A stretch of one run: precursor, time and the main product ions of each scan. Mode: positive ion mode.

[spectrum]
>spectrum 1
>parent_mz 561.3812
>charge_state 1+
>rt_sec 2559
339.3487 : 13
417.4211 : 8
449.4803 : 13
463.3896 : 7
487.6934 : 8
501.5575 : 13
503.4516 : 17
529.5962 : 6
543.4471 : 100
544.5670 : 18

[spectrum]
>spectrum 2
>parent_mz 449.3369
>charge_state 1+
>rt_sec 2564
291.3564 : 5
375.2473 : 9
376.3763 : 10
385.7304 : 5
389.2689 : 11
391.3831 : 13
393.3775 : 11
407.4629 : 6
431.4992 : 100
432.8260 : 14

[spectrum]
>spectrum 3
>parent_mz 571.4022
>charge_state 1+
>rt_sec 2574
366.6884 : 9
440.4059 : 10
453.3123 : 10
486.2714 : 13
495.8618 : 10
512.6763 : 15
515.4542 : 10
553.4942 : 100
554.5580 : 48
562.9070 : 16

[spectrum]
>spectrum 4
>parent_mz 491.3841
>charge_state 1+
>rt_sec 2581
394.4568 : 6
417.3830 : 7
431.3814 : 27
434.4371 : 27
448.4075 : 6
455.5558 : 10
463.4861 : 10
473.5109 : 100
474.4202 : 14
482.9736 : 7

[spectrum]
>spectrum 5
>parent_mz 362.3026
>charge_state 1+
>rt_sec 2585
151.1942 : 16
177.1329 : 10
180.9567 : 12
219.1341 : 9
246.2531 : 11
250.1676 : 20
251.2183 : 33
267.2013 : 14
344.3493 : 100
345.3629 : 56

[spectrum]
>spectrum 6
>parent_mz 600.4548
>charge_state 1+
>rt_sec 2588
311.3184 : 7
339.3795 : 30
415.3503 : 13
460.8038 : 8
515.1890 : 16
544.3930 : 12
555.1055 : 8
582.4547 : 49
583.6055 : 100
592.0434 : 14

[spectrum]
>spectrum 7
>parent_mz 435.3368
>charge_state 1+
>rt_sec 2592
323.1549 : 3
324.2403 : 4
350.8869 : 2
376.3432 : 2
377.3181 : 4
391.3169 : 100
400.4716 : 2
418.4388 : 23
419.3817 : 25

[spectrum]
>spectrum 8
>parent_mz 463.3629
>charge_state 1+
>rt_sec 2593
94.0321 : 51
95.0850 : 48
97.0995 : 48
109.8429 : 48
128.9534 : 100
134.0474 : 65
170.0282 : 52
281.3147 : 49
311.2726 : 54
376.2606 : 61

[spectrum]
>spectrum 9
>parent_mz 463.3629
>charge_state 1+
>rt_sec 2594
376.2910 : 22
377.2553 : 7
377.9850 : 9
379.0493 : 9
389.4095 : 7
403.4834 : 12
405.2892 : 14
433.4392 : 8
445.4427 : 100
446.2872 : 61

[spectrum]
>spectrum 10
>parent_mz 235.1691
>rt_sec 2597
113.0162 : 4
118.0459 : 100
165.1241 : 10
179.1533 : 29
193.0768 : 12
199.1185 : 5
207.2119 : 5
217.2351 : 28
218.1164 : 5
226.0131 : 5

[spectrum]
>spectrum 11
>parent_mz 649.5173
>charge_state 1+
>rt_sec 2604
163.0930 : 4
203.1984 : 6
215.1418 : 5
269.3058 : 5
345.3905 : 7
363.3321 : 100
417.3862 : 7
443.2685 : 8
593.5240 : 5
631.5595 : 11

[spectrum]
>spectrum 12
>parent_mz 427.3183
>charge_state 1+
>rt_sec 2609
128.9475 : 14
142.9866 : 16
185.0755 : 16
217.0764 : 74
269.1757 : 100
287.2801 : 15
307.3241 : 68
315.2218 : 33
409.3694 : 47
410.4023 : 17

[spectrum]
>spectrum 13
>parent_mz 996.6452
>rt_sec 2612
201.7841 : 16
373.4100 : 16
555.4477 : 19
655.3483 : 17
816.7319 : 18
834.6099 : 16
909.5035 : 17
911.5759 : 49
933.5411 : 20
978.7219 : 100

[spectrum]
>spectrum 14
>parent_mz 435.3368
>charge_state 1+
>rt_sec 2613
85.0407 : 24
127.0974 : 16
128.0434 : 17
141.0456 : 19
142.1699 : 16
277.1400 : 29
291.2389 : 48
322.8979 : 22
377.3903 : 73
417.4151 : 100

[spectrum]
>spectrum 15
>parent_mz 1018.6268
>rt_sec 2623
856.8081 : 100
857.8038 : 48
933.6653 : 3

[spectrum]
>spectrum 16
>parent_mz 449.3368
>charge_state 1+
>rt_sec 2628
109.0810 : 5
123.0427 : 15
137.1488 : 6
151.1004 : 8
193.1576 : 6
329.3320 : 6
393.3808 : 6
431.3622 : 100
432.4031 : 9
433.1475 : 7

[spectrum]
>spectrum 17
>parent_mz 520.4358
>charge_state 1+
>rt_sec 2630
408.3964 : 7
438.2543 : 4
460.5423 : 7
462.8245 : 5
475.4558 : 12
478.5859 : 5
484.5412 : 8
502.4881 : 57
503.4460 : 100
512.0416 : 5

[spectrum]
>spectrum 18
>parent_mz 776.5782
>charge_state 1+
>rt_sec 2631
184.0121 : 100
392.3633 : 3
591.6229 : 40
652.7867 : 4
689.6398 : 7
690.6285 : 7
717.5646 : 4
746.0623 : 2
758.6132 : 33
759.6246 : 4

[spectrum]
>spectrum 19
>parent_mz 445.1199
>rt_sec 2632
139.0868 : 10
141.0810 : 4
287.1797 : 4
289.1180 : 6
305.2955 : 6
307.1759 : 17
387.3341 : 4
426.7328 : 3
427.4073 : 14
429.0929 : 100

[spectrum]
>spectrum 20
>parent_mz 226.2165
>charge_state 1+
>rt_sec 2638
123.0958 : 18
141.1758 : 14
142.1696 : 14
150.0722 : 22
152.1288 : 21
166.1490 : 87
167.0915 : 62
168.1888 : 31
180.1648 : 22
208.1740 : 100

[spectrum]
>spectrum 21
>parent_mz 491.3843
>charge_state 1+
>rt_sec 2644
123.0681 : 8
270.2837 : 7
378.3909 : 8
431.4538 : 18
446.4043 : 8
447.2635 : 6
449.4612 : 6
455.4455 : 6
473.5321 : 100
474.5257 : 8

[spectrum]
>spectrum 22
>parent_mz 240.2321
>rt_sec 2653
122.9644 : 23
151.0207 : 20
166.1535 : 29
169.1041 : 35
181.1994 : 100
196.0635 : 21
198.2439 : 39
207.2620 : 32
222.2593 : 60
223.2177 : 31

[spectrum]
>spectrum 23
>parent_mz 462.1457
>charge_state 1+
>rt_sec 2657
195.0517 : 3
335.6567 : 3
348.9749 : 3
403.2593 : 3
418.4370 : 3
427.3089 : 3
443.3730 : 15
444.7105 : 61
445.3994 : 100
453.3460 : 3

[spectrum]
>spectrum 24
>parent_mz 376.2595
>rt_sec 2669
149.1317 : 8
250.1966 : 9
290.9647 : 12
293.2409 : 22
294.3688 : 52
316.2886 : 100
317.3644 : 10
319.7292 : 8
358.3240 : 43
359.3019 : 37

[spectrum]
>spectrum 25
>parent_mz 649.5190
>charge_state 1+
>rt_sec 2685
159.1578 : 14
223.0889 : 15
265.3086 : 40
339.3450 : 100
361.3126 : 22
363.3657 : 17
367.4171 : 17
471.4266 : 16
593.4924 : 62
631.6058 : 40

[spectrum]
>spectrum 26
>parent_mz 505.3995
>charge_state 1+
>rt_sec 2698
130.1588 : 100
136.8846 : 28
138.8586 : 28
193.0834 : 42
218.0005 : 27
268.9966 : 43
321.3849 : 29
456.0717 : 36
487.4615 : 50

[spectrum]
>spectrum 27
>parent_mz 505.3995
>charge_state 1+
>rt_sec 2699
299.3347 : 8
351.2902 : 7
417.4397 : 11
445.4828 : 22
449.3855 : 17
459.7943 : 15
469.4653 : 6
487.4732 : 100
488.5072 : 18
497.0999 : 12

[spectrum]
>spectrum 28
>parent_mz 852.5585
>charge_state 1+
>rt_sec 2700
184.1003 : 16
286.9943 : 20
737.6006 : 10
748.5864 : 11
765.6544 : 100
767.7003 : 10
793.7521 : 45
794.6920 : 12
830.7103 : 17
834.5134 : 16

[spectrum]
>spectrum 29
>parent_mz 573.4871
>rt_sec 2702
215.0915 : 14
233.1405 : 9
267.3075 : 12
289.2230 : 11
313.2937 : 16
341.3937 : 100
342.3616 : 12
515.1448 : 18
555.6965 : 39
556.6299 : 16

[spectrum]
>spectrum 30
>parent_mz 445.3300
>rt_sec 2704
139.0595 : 35
141.0202 : 19
189.0640 : 26
287.1969 : 17
289.1611 : 28
305.2285 : 5
307.1743 : 34
314.3747 : 5
427.3551 : 23
429.0576 : 100

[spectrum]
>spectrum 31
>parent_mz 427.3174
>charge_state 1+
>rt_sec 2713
128.9791 : 17
185.0673 : 13
217.0799 : 20
269.2290 : 87
287.2477 : 26
297.3350 : 12
315.2985 : 36
371.3943 : 25
409.3507 : 100
410.3733 : 14

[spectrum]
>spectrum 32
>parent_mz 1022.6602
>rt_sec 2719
267.1881 : 4
518.5562 : 13
536.6016 : 8
680.7425 : 7
800.3586 : 4
875.6762 : 5
886.4714 : 5
903.6889 : 100
937.6952 : 24
1004.8562 : 12

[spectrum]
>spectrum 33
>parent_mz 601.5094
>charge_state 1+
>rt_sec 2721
203.1636 : 5
270.2486 : 6
271.2193 : 5
313.3065 : 52
314.3072 : 100
315.3286 : 54
344.3839 : 8
543.5916 : 5
583.6282 : 26
584.5778 : 17

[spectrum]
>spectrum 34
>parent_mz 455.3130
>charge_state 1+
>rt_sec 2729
95.0850 : 6
108.9103 : 4
127.8843 : 4
217.1207 : 7
281.0662 : 4
315.1557 : 10
329.1713 : 9
329.8654 : 4
335.3590 : 5
455.3089 : 100

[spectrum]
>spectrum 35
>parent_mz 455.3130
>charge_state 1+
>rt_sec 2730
217.1278 : 14
259.1974 : 12
315.2858 : 14
329.2607 : 23
330.2620 : 10
371.2566 : 9
423.1392 : 11
437.3590 : 100
438.4735 : 50
447.1469 : 15

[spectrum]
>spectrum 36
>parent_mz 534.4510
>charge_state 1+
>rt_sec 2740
394.2653 : 11
473.7173 : 11
474.5509 : 13
477.5070 : 10
478.5539 : 16
489.5201 : 10
502.4497 : 9
516.4966 : 100
517.4456 : 49
525.9269 : 23

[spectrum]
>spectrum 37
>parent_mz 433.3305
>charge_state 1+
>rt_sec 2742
85.1029 : 27
127.0761 : 44
141.1123 : 46
148.9622 : 45
275.0948 : 100
289.1096 : 98
293.1866 : 20
307.1938 : 21
320.9899 : 14
415.4014 : 25

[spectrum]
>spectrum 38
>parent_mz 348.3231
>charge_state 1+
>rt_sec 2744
86.0803 : 28
123.0790 : 18
137.0814 : 17
246.2516 : 10
288.1010 : 17
289.9332 : 16
306.3432 : 12
313.0584 : 15
330.3932 : 100
331.1463 : 30

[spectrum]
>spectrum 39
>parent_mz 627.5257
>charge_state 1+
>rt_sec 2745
265.1974 : 3
269.2497 : 8
270.1894 : 5
271.2981 : 3
314.3502 : 10
339.2821 : 56
340.2813 : 100
341.3073 : 70
609.3165 : 5
610.5830 : 4

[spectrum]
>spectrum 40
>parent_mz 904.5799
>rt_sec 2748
268.9344 : 8
286.9630 : 100
599.6550 : 12
625.6443 : 28
648.6209 : 11
818.8259 : 8
878.7330 : 9
879.7960 : 17
886.7809 : 30
887.7514 : 24

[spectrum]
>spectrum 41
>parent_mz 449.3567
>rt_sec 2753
85.0573 : 38
141.0308 : 73
142.0164 : 64
143.0367 : 23
290.1733 : 44
291.1480 : 59
307.2080 : 23
308.1825 : 75
309.2845 : 80
431.4312 : 100

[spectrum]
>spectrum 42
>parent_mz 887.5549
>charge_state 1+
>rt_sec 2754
340.4050 : 3
441.5095 : 2
582.5439 : 3
625.6759 : 19
626.6787 : 39
627.6315 : 100
645.7305 : 2
746.4054 : 2
869.7435 : 7

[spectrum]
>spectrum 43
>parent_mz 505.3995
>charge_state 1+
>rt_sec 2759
130.1527 : 5
295.3552 : 5
351.2794 : 5
447.4649 : 9
448.4734 : 5
449.3512 : 23
469.5174 : 11
473.6543 : 8
487.4462 : 100
488.5348 : 15

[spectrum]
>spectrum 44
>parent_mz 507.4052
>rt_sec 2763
241.0435 : 7
271.1243 : 12
435.4927 : 6
447.4852 : 15
448.4936 : 8
451.4397 : 6
461.6528 : 7
477.7487 : 9
489.5140 : 100
490.4919 : 14

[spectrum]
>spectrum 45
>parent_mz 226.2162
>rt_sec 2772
58.0074 : 9
127.0089 : 7
138.1262 : 16
140.1116 : 14
150.1093 : 12
156.1398 : 7
166.1622 : 74
185.0623 : 10
208.2018 : 100
209.1704 : 32

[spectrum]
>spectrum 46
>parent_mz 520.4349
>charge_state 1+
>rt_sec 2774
434.7857 : 10
447.5452 : 19
456.4998 : 7
462.5425 : 7
465.1911 : 12
485.3928 : 7
489.3435 : 7
502.5048 : 88
503.4495 : 100
512.0374 : 10

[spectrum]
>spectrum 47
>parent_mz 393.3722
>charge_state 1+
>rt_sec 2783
95.0852 : 75
109.1010 : 93
111.1166 : 34
123.1167 : 93
137.1324 : 100
151.1479 : 48
165.1637 : 37
183.1379 : 55
375.3612 : 44
393.3761 : 65

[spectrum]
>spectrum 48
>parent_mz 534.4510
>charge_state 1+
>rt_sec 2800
171.2228 : 5
205.1960 : 6
447.5476 : 22
453.5474 : 5
476.5407 : 15
499.4775 : 11
505.9815 : 11
516.5963 : 100
517.4824 : 32
529.0049 : 6

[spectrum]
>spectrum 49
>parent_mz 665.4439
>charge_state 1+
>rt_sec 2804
541.6723 : 14
607.5334 : 84
608.6094 : 38
609.6254 : 100
620.5802 : 15
621.5367 : 16
630.7321 : 14
647.5387 : 79
648.6661 : 58
656.8314 : 19

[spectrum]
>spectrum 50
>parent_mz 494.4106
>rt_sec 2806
439.2937 : 9
448.3504 : 22
449.4097 : 100
476.5093 : 13
477.4181 : 4

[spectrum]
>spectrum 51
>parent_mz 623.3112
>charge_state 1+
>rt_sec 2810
267.2274 : 54
322.0157 : 39
567.3967 : 4
604.4177 : 6
606.2314 : 100
614.8574 : 2

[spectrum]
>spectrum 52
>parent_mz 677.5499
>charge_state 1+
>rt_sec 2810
124.9997 : 3
184.0732 : 100
185.0768 : 28
186.0774 : 13

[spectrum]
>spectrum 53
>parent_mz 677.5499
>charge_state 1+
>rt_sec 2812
184.0358 : 100
185.0424 : 31
186.0541 : 15
659.6395 : 15

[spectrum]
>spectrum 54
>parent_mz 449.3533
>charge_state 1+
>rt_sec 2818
85.0538 : 39
99.0697 : 33
141.0986 : 89
142.1114 : 80
289.2378 : 38
290.1947 : 100
291.1863 : 97
308.2239 : 37
309.2427 : 45
431.4775 : 27

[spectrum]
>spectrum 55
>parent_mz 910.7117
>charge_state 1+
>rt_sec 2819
283.0301 : 21
628.2687 : 19
629.0150 : 24
648.5854 : 73
649.7772 : 29
650.6442 : 97
651.6607 : 26
826.5618 : 100
892.6987 : 40
893.5682 : 21

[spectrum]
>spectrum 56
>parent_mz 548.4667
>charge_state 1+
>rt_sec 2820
488.5849 : 6
489.4567 : 6
490.5915 : 8
493.3605 : 100
503.5745 : 12
512.6736 : 6
529.8992 : 6
530.5853 : 63
531.4988 : 18
539.9492 : 10

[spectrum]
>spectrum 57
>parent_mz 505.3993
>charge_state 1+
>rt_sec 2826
129.9613 : 15
255.2141 : 11
305.3106 : 11
429.5226 : 11
459.3257 : 15
472.7867 : 7
486.0423 : 7
487.5538 : 100
488.5180 : 15
497.5875 : 15

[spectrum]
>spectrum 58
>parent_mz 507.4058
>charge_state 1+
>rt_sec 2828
225.0307 : 9
405.6637 : 7
433.4511 : 7
447.4707 : 21
448.5414 : 13
449.4329 : 10
451.2720 : 7
488.7515 : 9
489.5125 : 100
490.4990 : 10

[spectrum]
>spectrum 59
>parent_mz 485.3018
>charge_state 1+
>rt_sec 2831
279.2848 : 12
353.2163 : 10
359.3485 : 10
369.2073 : 10
414.4948 : 9
425.4174 : 22
440.4400 : 15
467.5165 : 100
468.5406 : 61
476.5695 : 10

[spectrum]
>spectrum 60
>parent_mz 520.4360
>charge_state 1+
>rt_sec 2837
265.2526 : 8
287.3484 : 7
447.4090 : 47
462.5477 : 8
465.4994 : 10
499.6656 : 7
502.5757 : 100
503.4807 : 89
505.7314 : 7
508.8132 : 6

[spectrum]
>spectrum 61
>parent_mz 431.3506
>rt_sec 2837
98.9839 : 14
118.1225 : 91
165.0910 : 11
167.0702 : 68
193.0860 : 9
207.1016 : 13
221.1169 : 8
314.3416 : 100
413.3410 : 7
431.3528 : 41

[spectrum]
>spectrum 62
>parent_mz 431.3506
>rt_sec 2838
118.0523 : 22
165.0075 : 6
167.0286 : 34
207.1782 : 9
209.0775 : 4
221.1841 : 5
314.3898 : 100
318.9677 : 5
320.9766 : 6
413.3758 : 26

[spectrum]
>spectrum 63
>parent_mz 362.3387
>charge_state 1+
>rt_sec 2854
144.9348 : 9
166.8680 : 6
265.0317 : 6
308.9145 : 5
346.0914 : 7
362.3401 : 100

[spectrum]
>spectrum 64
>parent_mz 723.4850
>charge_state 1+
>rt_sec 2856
184.0210 : 59
538.6517 : 79
599.6064 : 72
625.6365 : 41
663.6957 : 22
664.6021 : 100
665.6616 : 52
705.4689 : 93
706.6120 : 57
714.8473 : 22

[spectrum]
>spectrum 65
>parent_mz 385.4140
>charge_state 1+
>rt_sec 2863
184.2058 : 4
212.2371 : 100
213.2407 : 87
216.2319 : 11
217.2360 : 6
300.3257 : 3
324.3327 : 8
366.4130 : 4
367.3364 : 3
367.4113 : 19

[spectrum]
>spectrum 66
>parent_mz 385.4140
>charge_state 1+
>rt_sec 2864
137.0360 : 27
212.2576 : 87
235.2328 : 21
272.2741 : 25
297.3647 : 39
325.3430 : 26
327.3404 : 21
339.3188 : 32
340.4199 : 44
368.4377 : 100

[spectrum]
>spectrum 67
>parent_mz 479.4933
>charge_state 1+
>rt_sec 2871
140.0387 : 100
141.1445 : 5
405.4372 : 13
420.3537 : 5
423.2922 : 8
433.3969 : 8
434.4160 : 18
447.5417 : 4
461.4714 : 51
462.4742 : 16

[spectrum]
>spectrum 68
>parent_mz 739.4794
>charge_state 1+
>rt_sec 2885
503.4528 : 16
556.6339 : 6
641.8530 : 4
663.9066 : 6
679.8749 : 6
680.5854 : 100
683.6396 : 3
694.5238 : 7
721.7656 : 8
722.5744 : 4

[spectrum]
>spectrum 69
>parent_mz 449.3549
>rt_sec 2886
85.0435 : 29
99.0793 : 18
141.0546 : 76
142.0960 : 64
289.1571 : 43
290.2011 : 100
291.1884 : 96
308.2095 : 22
309.2528 : 28
431.4920 : 44

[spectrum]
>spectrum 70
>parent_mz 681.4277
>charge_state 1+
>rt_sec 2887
457.1782 : 11
481.2129 : 16
513.2399 : 100
535.2967 : 21
537.2757 : 34
569.3018 : 67
591.3594 : 21
593.3378 : 17
625.3647 : 17
647.4219 : 17

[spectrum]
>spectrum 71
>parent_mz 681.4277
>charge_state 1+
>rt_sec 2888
569.3759 : 14
591.4981 : 3
625.4675 : 100
647.5536 : 11

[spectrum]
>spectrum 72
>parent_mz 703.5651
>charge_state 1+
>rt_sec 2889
183.9812 : 100
184.9702 : 27
185.9905 : 11
645.5150 : 8
647.4780 : 3
671.4933 : 4
685.6050 : 18

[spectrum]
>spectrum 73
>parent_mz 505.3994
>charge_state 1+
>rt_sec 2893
130.1374 : 7
363.4102 : 7
395.4840 : 7
431.4738 : 10
445.7099 : 12
459.5366 : 10
460.5493 : 8
469.4799 : 9
487.4920 : 100
497.2701 : 8

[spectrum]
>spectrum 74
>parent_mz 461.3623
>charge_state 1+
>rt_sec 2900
83.0929 : 13
99.0578 : 48
141.0383 : 83
155.0233 : 43
166.9479 : 13
289.0490 : 63
303.1013 : 50
307.1573 : 100
321.1740 : 92
443.5147 : 21

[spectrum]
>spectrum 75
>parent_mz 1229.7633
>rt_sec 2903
363.3688 : 19
522.9542 : 25
825.6146 : 11
938.7800 : 100
957.6028 : 26
1043.9198 : 18
1050.9720 : 52
1171.2020 : 11
1211.9646 : 25
1212.7023 : 26

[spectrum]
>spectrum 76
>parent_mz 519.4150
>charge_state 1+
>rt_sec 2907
457.6591 : 6
459.2209 : 6
463.3865 : 14
473.4945 : 5
474.4697 : 15
483.4820 : 9
491.5304 : 6
501.5500 : 100
502.5165 : 15
511.1036 : 6

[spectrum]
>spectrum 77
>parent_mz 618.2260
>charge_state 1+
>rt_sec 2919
500.5812 : 20
518.7687 : 15
544.5493 : 26
557.6723 : 21
558.7272 : 24
560.7260 : 17
591.2853 : 14
599.7584 : 100
600.6769 : 94
601.4664 : 52

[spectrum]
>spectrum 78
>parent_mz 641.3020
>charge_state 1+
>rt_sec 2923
328.4037 : 20
354.3911 : 49
355.3662 : 19
495.7248 : 16
517.5534 : 100
585.5184 : 24
596.5500 : 52
622.6190 : 17
623.6407 : 47
624.7581 : 16

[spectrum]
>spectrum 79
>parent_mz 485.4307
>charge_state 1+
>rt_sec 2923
180.2087 : 4
206.2388 : 5
233.1181 : 6
267.1588 : 4
291.3024 : 5
330.1737 : 8
344.1894 : 12
373.1924 : 8
429.2551 : 100
467.4293 : 6

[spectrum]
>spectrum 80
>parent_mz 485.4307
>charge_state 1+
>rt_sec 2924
344.2148 : 4
359.3683 : 6
425.4584 : 4
428.4892 : 5
429.2733 : 100
430.3471 : 35
449.3823 : 5
453.5434 : 4
467.4045 : 50
468.4198 : 23

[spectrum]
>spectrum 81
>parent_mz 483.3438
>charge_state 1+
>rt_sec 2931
170.9760 : 11
329.2520 : 58
330.2815 : 12
343.2502 : 34
344.3165 : 11
385.4099 : 13
422.8754 : 9
427.3720 : 25
465.4256 : 100
466.4310 : 84

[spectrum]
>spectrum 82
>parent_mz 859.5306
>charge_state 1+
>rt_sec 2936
264.9401 : 2
282.9759 : 100
577.5820 : 41
599.5961 : 36
617.6541 : 6

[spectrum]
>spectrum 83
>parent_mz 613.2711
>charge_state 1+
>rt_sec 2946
239.2111 : 42
327.3799 : 14
340.0432 : 22
554.7493 : 4
555.6444 : 5
557.5223 : 3
578.7811 : 4
594.5092 : 15
595.6741 : 50
596.3566 : 100

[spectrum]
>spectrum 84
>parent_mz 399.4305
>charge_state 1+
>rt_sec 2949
129.0420 : 4
199.1381 : 17
255.1873 : 21
273.2402 : 5
296.3085 : 7
299.2052 : 100
300.1957 : 6
339.3634 : 4
343.2913 : 6
381.3620 : 31

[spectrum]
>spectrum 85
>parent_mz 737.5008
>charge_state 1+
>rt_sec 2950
184.0203 : 19
185.0885 : 5
552.6570 : 14
596.4371 : 100
639.5024 : 38
661.7921 : 6
679.5895 : 24
694.4370 : 4
719.6547 : 22
720.6754 : 6

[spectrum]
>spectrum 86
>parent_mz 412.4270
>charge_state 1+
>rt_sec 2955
109.1013 : 4
171.0049 : 11
189.0157 : 20
290.1526 : 3
301.1406 : 100
326.3393 : 5
352.3527 : 3
356.0732 : 3
356.3902 : 3
394.4039 : 10

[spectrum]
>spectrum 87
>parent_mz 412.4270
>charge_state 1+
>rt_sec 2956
170.9506 : 10
257.2764 : 5
301.2650 : 85
352.3740 : 22
353.1391 : 12
354.2478 : 4
356.4178 : 11
370.3712 : 8
394.4855 : 100
395.4680 : 56

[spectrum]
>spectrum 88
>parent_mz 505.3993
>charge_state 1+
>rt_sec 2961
393.2012 : 11
445.3492 : 14
447.4659 : 22
448.3860 : 43
449.4142 : 78
460.4680 : 14
475.6785 : 10
487.5149 : 100
488.4119 : 17
496.8872 : 14

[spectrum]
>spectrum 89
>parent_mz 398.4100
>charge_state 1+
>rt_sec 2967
199.0823 : 14
299.2061 : 100
327.1913 : 8
338.3852 : 10
342.3408 : 12
343.3542 : 7
363.4108 : 9
380.4092 : 98
381.4209 : 44
390.4557 : 8

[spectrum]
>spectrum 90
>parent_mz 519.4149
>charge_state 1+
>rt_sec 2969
262.3049 : 18
263.2166 : 21
431.2207 : 5
461.4677 : 11
473.8201 : 7
474.4852 : 8
475.5056 : 4
483.7075 : 5
489.5629 : 5
501.5150 : 100

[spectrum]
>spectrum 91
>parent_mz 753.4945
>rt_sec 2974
184.1163 : 100
376.3894 : 21
647.6284 : 18
655.7689 : 20
693.6591 : 47
694.5202 : 63
706.6567 : 66
735.8110 : 58
736.6511 : 16
744.8903 : 19

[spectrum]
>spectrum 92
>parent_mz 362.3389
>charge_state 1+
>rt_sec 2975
208.2078 : 9
251.1798 : 18
261.2332 : 15
263.3103 : 10
270.2518 : 8
302.3330 : 8
307.2733 : 100
319.8600 : 16
344.3974 : 16
353.3387 : 12

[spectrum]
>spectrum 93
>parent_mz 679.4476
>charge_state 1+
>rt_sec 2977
184.0733 : 100
185.0768 : 15
439.2029 : 13
455.1978 : 7
493.2500 : 5
495.2655 : 19
511.2606 : 68
551.3284 : 6
567.3234 : 47
623.3861 : 12

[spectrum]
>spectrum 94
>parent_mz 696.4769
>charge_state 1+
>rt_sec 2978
511.2598 : 26
527.2534 : 41
528.2584 : 100
536.3013 : 30
567.3216 : 39
583.3208 : 19
584.3217 : 95
592.3607 : 28
640.3820 : 23
648.4250 : 30

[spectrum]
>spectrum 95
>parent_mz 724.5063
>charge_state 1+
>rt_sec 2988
495.2651 : 16
511.2605 : 50
540.4743 : 21
541.4772 : 17
551.3281 : 15
567.3229 : 100
623.3854 : 82
664.4658 : 8
665.4720 : 7
679.4471 : 24

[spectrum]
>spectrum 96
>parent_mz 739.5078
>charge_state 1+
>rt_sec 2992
183.9907 : 100
552.6616 : 10
554.6843 : 13
598.5718 : 21
641.4745 : 12
679.5331 : 31
680.5237 : 63
681.5557 : 18
721.2231 : 10
722.3320 : 90

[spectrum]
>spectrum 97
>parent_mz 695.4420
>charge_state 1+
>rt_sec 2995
184.0732 : 12
221.1534 : 54
307.1080 : 16
363.1714 : 91
419.2341 : 27
479.2333 : 34
509.2447 : 12
535.2962 : 100
591.3589 : 92
647.4205 : 30

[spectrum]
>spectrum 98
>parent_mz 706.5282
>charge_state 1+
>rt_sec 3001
124.9996 : 2
184.0731 : 100
185.0767 : 24
186.0775 : 10

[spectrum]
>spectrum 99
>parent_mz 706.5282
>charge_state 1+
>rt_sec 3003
184.0153 : 100
185.0454 : 27
186.1003 : 10
688.7633 : 3

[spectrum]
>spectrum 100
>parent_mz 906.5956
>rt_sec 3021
299.1125 : 17
341.1113 : 20
429.1387 : 36
627.8503 : 74
628.6644 : 30
819.4663 : 18
848.6948 : 37
886.0530 : 25
888.7095 : 100
889.8641 : 51

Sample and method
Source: Homo sapiens
Instrument: LTQ Orbitrap Velos
Study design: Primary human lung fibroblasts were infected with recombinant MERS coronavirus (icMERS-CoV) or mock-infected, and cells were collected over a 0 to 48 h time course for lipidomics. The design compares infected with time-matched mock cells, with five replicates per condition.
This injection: treatment: mock infection (no virus); material: primary lung fibroblasts; method: lipidomics LC-MS/MS, positive mode, HSS T3, LTQ Orbitrap Velos; time: 0 h
Study: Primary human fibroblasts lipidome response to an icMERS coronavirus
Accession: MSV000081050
